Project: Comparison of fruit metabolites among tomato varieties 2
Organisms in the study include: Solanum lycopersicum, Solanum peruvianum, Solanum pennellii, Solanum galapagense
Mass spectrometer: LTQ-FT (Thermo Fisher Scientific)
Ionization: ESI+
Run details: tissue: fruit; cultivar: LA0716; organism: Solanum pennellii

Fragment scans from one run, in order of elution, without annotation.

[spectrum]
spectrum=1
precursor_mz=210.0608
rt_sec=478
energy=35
192.9433 | 100.0
175.0276 | 6.0

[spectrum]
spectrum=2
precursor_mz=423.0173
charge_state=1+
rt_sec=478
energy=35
405.0769 | 100.0
231.1165 | 12.5
360.8170 | 10.1
270.0717 | 7.3
317.0744 | 6.0
377.1443 | 6.0
327.2173 | 5.6
313.0833 | 4.5
355.0896 | 4.3

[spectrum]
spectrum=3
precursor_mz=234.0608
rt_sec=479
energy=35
216.0423 | 100.0
206.0524 | 54.7
217.1632 | 35.3
116.0921 | 19.5
177.1676 | 18.6
190.1293 | 15.5
172.1742 | 15.4
220.1154 | 15.3
148.0867 | 14.6
165.1579 | 13.0

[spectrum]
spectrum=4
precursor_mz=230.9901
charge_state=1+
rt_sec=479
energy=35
187.0486 | 100.0
213.1989 | 41.5
199.0903 | 38.8
184.9986 | 25.8
189.0547 | 24.5

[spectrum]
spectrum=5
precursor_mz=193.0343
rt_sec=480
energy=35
174.9324 | 100.0
147.0178 | 8.2
156.9994 | 5.2
165.1037 | 4.9

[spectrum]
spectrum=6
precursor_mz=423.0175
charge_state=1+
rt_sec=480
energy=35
405.0486 | 100.0
230.9007 | 14.5
327.0859 | 10.1
361.0898 | 8.5
352.2892 | 8.5
316.9827 | 5.9
343.1328 | 5.6
244.9476 | 4.2
355.0729 | 4.2

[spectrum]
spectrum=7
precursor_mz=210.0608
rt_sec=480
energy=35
192.9071 | 100.0
175.0465 | 5.0

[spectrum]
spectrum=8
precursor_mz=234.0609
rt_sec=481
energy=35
216.0511 | 100.0
192.1105 | 49.6
188.0413 | 35.3
189.9679 | 28.3
216.8026 | 25.1
170.1395 | 22.1
122.1652 | 14.0
162.0629 | 12.5
177.1112 | 12.1
225.8547 | 9.2

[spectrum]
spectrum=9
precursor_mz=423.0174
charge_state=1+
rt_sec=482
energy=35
404.9320 | 100.0
352.1887 | 9.0
387.0207 | 8.9
230.7919 | 8.5
270.1860 | 5.7
361.2925 | 4.0
354.8173 | 4.0

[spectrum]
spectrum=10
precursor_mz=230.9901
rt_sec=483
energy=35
204.2094 | 100.0
213.1943 | 79.1
216.1199 | 60.7
143.1754 | 41.4
101.9225 | 39.0
175.2255 | 29.8
141.9156 | 24.5
212.2674 | 18.2
171.1642 | 13.7
202.9320 | 7.8

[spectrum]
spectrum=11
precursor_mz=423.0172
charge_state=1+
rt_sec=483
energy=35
404.9640 | 100.0
270.1043 | 19.5
358.7872 | 19.0
360.9283 | 13.3
352.1639 | 12.5
231.0603 | 9.9
316.9445 | 9.6
354.9492 | 9.5
319.0269 | 5.4
327.1181 | 4.9

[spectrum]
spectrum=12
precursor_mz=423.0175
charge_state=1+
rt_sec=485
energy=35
405.0402 | 100.0
231.0549 | 17.6
270.1696 | 11.2
377.1516 | 9.9
363.1015 | 7.3
316.8972 | 7.0
360.1126 | 6.5
307.1332 | 5.7
320.9532 | 5.7
149.1212 | 5.1

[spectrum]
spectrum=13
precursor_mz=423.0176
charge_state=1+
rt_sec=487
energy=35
405.0066 | 100.0
231.0888 | 9.0
377.3208 | 7.4
360.8206 | 7.0
351.9980 | 5.9
317.1401 | 5.9
386.9014 | 5.7
237.0441 | 4.6

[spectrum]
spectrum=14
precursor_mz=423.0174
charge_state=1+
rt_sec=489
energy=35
404.9288 | 100.0
230.9283 | 7.7
317.1242 | 7.3
185.2072 | 6.0
360.9743 | 6.0
349.2365 | 5.9
187.1735 | 4.5
319.1877 | 4.5

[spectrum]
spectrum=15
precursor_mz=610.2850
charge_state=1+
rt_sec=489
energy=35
449.2281 | 100.0
398.2164 | 97.9
397.2368 | 48.1
448.2173 | 45.1
578.2991 | 31.9
195.0824 | 14.8
366.3362 | 13.8
437.1371 | 13.2
365.2279 | 8.2
369.2130 | 7.7

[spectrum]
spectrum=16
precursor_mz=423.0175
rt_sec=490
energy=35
404.9786 | 100.0
317.0836 | 17.1
231.0456 | 9.3
363.0877 | 8.7
343.1135 | 6.9
377.8847 | 6.4
327.0714 | 4.9

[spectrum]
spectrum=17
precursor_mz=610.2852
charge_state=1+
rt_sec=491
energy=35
449.1813 | 100.0
398.2744 | 99.0
448.1943 | 49.4
397.2394 | 43.1
578.1974 | 34.3
195.0793 | 14.7
366.2331 | 14.0
437.2577 | 12.6
369.3019 | 8.6
236.2351 | 7.1

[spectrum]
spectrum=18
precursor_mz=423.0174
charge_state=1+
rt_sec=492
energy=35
405.1909 | 100.0
231.0711 | 13.2
317.1356 | 12.4
361.0072 | 10.3
358.7137 | 9.7
270.1394 | 8.1
343.0479 | 6.8

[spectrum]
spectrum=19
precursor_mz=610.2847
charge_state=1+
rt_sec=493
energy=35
449.2043 | 100.0
398.2558 | 95.1
448.1699 | 48.3
397.2466 | 47.6
578.3027 | 39.2
366.1957 | 14.6
195.0575 | 14.5
437.2056 | 9.8
369.2294 | 8.7
196.0907 | 6.8

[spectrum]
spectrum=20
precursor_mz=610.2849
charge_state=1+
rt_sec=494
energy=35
449.2449 | 100.0
398.2587 | 95.7
397.2399 | 46.2
448.2089 | 46.2
578.2207 | 37.6
195.1295 | 15.7
366.2580 | 14.0
369.1689 | 12.5
437.3013 | 11.9
365.2463 | 8.2

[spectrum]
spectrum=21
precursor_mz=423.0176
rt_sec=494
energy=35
405.0629 | 100.0
230.9015 | 9.9
361.1585 | 9.5
358.7830 | 9.4
352.2742 | 8.3
387.1403 | 5.8
354.0605 | 4.6
270.1874 | 4.3

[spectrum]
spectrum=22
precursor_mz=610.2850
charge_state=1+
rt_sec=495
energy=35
398.2479 | 100.0
449.2487 | 98.8
397.2499 | 47.9
448.2371 | 47.9
578.1470 | 37.7
195.0841 | 15.4
437.2253 | 14.5
366.2916 | 12.5
369.2691 | 11.4
236.1632 | 7.7

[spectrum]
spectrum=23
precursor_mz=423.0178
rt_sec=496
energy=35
404.9703 | 100.0
270.1772 | 13.3
327.0015 | 8.8
231.0905 | 7.6
316.9981 | 7.0
361.2933 | 5.7
352.0364 | 4.9
405.7171 | 4.4

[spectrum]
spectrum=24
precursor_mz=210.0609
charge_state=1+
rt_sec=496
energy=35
192.9099 | 100.0
174.9880 | 4.9

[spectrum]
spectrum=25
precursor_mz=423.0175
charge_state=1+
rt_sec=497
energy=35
404.9847 | 100.0
231.0060 | 11.9
342.8518 | 9.5
351.8912 | 6.2
361.1494 | 5.8
301.9849 | 4.6

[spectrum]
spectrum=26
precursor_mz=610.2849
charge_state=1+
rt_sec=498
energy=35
398.2064 | 100.0
449.3041 | 88.9
448.2125 | 51.8
397.2115 | 42.5
578.2920 | 39.9
195.0741 | 15.9
437.1428 | 13.8
366.2154 | 11.9
369.2859 | 10.9
236.1753 | 6.7

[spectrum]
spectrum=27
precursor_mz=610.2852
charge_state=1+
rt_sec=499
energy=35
398.2612 | 100.0
449.3117 | 91.5
397.2542 | 48.7
448.2408 | 48.1
578.2347 | 35.2
195.0669 | 12.6
366.2868 | 11.6
437.2932 | 11.5
436.2614 | 8.9
369.2070 | 8.2

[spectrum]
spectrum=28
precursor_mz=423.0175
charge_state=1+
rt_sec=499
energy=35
404.9291 | 100.0
352.2573 | 15.4
231.0218 | 12.5
316.9380 | 11.5
270.1865 | 11.5
377.2181 | 7.3
342.9218 | 6.1
354.9245 | 5.7

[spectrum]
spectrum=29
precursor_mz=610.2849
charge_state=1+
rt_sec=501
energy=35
398.2823 | 100.0
449.2823 | 93.5
448.2081 | 46.6
397.2214 | 39.4
578.2050 | 32.0
195.1463 | 15.9
366.1735 | 12.5
437.2511 | 12.5
369.2515 | 9.8
365.2284 | 7.8

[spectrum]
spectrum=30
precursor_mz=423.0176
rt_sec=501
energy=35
404.9161 | 100.0
231.0634 | 23.5
317.0475 | 10.5
352.0801 | 8.9
377.2247 | 7.7
252.1686 | 4.9

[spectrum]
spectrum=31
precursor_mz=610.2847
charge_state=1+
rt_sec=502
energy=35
449.1602 | 100.0
398.2252 | 98.1
397.2047 | 42.0
448.2120 | 41.0
578.2447 | 31.5
195.0988 | 13.1
366.2429 | 12.3
437.2053 | 12.1
369.2719 | 9.0
436.1611 | 8.3

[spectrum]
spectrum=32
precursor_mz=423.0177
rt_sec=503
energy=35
405.0634 | 100.0
360.9489 | 10.6
359.0093 | 8.8
352.0349 | 8.6
386.8551 | 6.6
307.1971 | 6.4
317.1529 | 6.0
231.1429 | 5.9
270.2029 | 5.7

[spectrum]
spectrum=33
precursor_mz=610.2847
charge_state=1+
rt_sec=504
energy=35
449.1973 | 100.0
398.1964 | 95.0
448.2026 | 44.4
397.1955 | 43.8
578.3002 | 34.7
195.0542 | 14.3
437.2386 | 13.2
366.2730 | 11.1
369.3027 | 7.9
436.1561 | 7.5

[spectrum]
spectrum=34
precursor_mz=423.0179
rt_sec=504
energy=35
404.9543 | 100.0
231.1308 | 5.9
387.1801 | 5.6
327.1643 | 5.6
270.0331 | 5.4
361.0474 | 4.6

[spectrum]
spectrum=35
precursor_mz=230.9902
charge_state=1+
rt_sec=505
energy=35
214.2247 | 100.0
185.2006 | 85.7
196.0998 | 50.2
174.1057 | 41.5
212.9672 | 33.7
190.1711 | 32.1
201.9630 | 19.9
101.0869 | 11.9

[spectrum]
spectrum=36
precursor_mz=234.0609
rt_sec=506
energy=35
215.9691 | 100.0
206.1536 | 31.6
166.0257 | 21.5
198.0465 | 18.2
188.0756 | 15.5
192.0893 | 11.6
128.1279 | 11.5
163.0744 | 9.9
110.0640 | 9.4
205.1650 | 7.5

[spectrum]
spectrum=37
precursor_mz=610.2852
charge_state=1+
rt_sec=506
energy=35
398.2020 | 100.0
449.1998 | 92.5
397.1820 | 42.5
448.2074 | 39.6
578.2773 | 35.7
195.0322 | 14.4
437.2000 | 13.8
366.2449 | 9.0
236.2257 | 8.7
369.3276 | 7.1

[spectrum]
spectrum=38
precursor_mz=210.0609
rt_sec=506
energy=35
192.9613 | 100.0
174.9810 | 5.3

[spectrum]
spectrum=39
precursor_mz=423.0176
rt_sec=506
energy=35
405.0490 | 100.0
230.9909 | 11.1
379.1617 | 7.7
252.1727 | 4.9
363.1024 | 4.6
361.0912 | 4.1

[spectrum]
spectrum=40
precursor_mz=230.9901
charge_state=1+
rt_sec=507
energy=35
213.1906 | 100.0
203.0816 | 79.4
194.9552 | 57.2
201.0868 | 55.3
149.0959 | 51.9
214.2268 | 49.4
171.1062 | 34.8
185.0177 | 24.6
166.1001 | 22.7
135.1141 | 19.2

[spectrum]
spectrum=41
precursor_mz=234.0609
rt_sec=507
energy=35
216.1584 | 100.0
189.9572 | 39.3
198.1411 | 27.9
187.9765 | 27.4
217.0885 | 23.3
214.9492 | 19.0
206.1587 | 15.9
176.1010 | 13.0
163.9561 | 10.3
193.2297 | 6.8

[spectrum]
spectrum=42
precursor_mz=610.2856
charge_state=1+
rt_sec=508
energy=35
398.2915 | 100.0
449.2075 | 95.0
397.3252 | 50.4
448.2252 | 47.6
578.2840 | 43.4
195.0637 | 17.4
437.2285 | 17.1
366.2811 | 13.8
369.2112 | 9.6
365.1885 | 8.0

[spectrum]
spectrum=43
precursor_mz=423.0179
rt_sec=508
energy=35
404.9467 | 100.0
231.1193 | 6.6
361.0780 | 6.2
376.9825 | 5.3
352.0172 | 5.1
255.0999 | 4.2
377.6992 | 4.2

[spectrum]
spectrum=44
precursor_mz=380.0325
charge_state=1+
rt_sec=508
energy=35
311.9268 | 100.0

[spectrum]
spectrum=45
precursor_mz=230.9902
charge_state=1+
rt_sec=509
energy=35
213.0432 | 100.0
214.2693 | 71.6
185.1556 | 70.0
212.0029 | 66.2
145.0978 | 28.2
203.1774 | 19.4
129.8928 | 12.4

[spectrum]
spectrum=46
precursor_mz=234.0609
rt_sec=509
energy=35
216.0942 | 100.0
189.9961 | 52.0
188.1073 | 39.5
198.0484 | 28.1
206.0751 | 25.2
211.2237 | 20.7
215.2460 | 13.7
189.0712 | 11.2
217.0933 | 10.4
205.2275 | 9.8

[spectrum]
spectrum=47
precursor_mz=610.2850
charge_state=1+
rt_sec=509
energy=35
449.2072 | 100.0
398.2657 | 87.4
448.2319 | 51.6
397.3490 | 46.5
578.3017 | 31.4
195.1407 | 14.9
366.3656 | 13.5
437.1990 | 12.5
369.2141 | 8.0
365.4118 | 7.4

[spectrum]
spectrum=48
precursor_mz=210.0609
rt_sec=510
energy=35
192.9332 | 100.0
174.9807 | 5.5

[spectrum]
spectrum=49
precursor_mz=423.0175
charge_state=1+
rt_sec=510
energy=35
405.0599 | 100.0
317.1658 | 8.3
414.3225 | 7.9
231.0771 | 6.1
360.8244 | 4.0

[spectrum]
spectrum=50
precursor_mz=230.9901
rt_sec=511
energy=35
213.2727 | 100.0
185.2377 | 66.4
157.1171 | 46.4
175.1812 | 45.7
214.0861 | 36.0
159.0378 | 32.0
199.1431 | 30.1
107.0507 | 18.0
135.0616 | 15.5
127.0038 | 11.7

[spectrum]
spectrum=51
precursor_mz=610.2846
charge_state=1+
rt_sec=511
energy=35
398.2427 | 100.0
449.2458 | 96.3
448.2200 | 44.1
397.2130 | 42.1
578.2285 | 34.4
195.0649 | 15.0
366.3320 | 11.1
437.1929 | 10.8
369.1449 | 8.1
236.0977 | 7.3

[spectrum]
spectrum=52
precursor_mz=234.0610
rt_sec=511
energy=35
216.1512 | 100.0
206.1558 | 33.7
187.9674 | 21.8
197.9321 | 17.8
180.1209 | 16.5
217.1857 | 15.5
152.0992 | 12.9
150.1387 | 11.6
189.9303 | 11.5
128.1612 | 11.4

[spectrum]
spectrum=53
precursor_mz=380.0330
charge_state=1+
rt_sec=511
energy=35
311.9223 | 100.0

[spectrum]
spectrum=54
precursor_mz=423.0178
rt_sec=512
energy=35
404.9271 | 100.0
327.3024 | 8.6
317.0276 | 5.9
352.1557 | 4.9
360.9591 | 4.4
334.9438 | 4.3
362.9040 | 4.2
377.2099 | 4.1

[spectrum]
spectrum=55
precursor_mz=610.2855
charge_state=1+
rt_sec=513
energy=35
398.2135 | 100.0
449.2034 | 95.4
448.1969 | 48.6
397.2202 | 47.6
578.3055 | 36.0
366.2531 | 13.3
195.1500 | 13.2
437.2244 | 12.0
369.3127 | 9.8
196.1810 | 8.7

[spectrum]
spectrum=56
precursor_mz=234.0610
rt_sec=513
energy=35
215.9389 | 100.0
188.1286 | 35.8
198.0362 | 27.3
206.2173 | 24.5
190.0010 | 23.9
172.1608 | 15.7
131.0776 | 12.6
145.1529 | 11.9
86.0490 | 9.5
217.2028 | 9.4

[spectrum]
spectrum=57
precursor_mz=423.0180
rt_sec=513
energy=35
405.0632 | 100.0
327.1370 | 11.6
230.8509 | 8.4
404.3947 | 6.3
317.0150 | 5.7
348.2031 | 4.1

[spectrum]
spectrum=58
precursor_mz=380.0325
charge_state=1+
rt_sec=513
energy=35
311.9562 | 100.0

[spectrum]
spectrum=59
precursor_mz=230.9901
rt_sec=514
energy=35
213.2157 | 100.0
199.1216 | 49.1
123.1350 | 31.0
168.2035 | 20.9
189.2058 | 20.8
160.8177 | 19.3
211.1258 | 15.4
169.1610 | 15.2
194.9768 | 13.7

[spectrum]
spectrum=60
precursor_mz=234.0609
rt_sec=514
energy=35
216.0197 | 100.0
206.1599 | 38.7
198.1024 | 37.7
189.9619 | 29.6
188.0252 | 18.8
192.2223 | 17.2
205.2494 | 14.4
172.1901 | 13.4
217.0741 | 10.4
202.1081 | 4.8
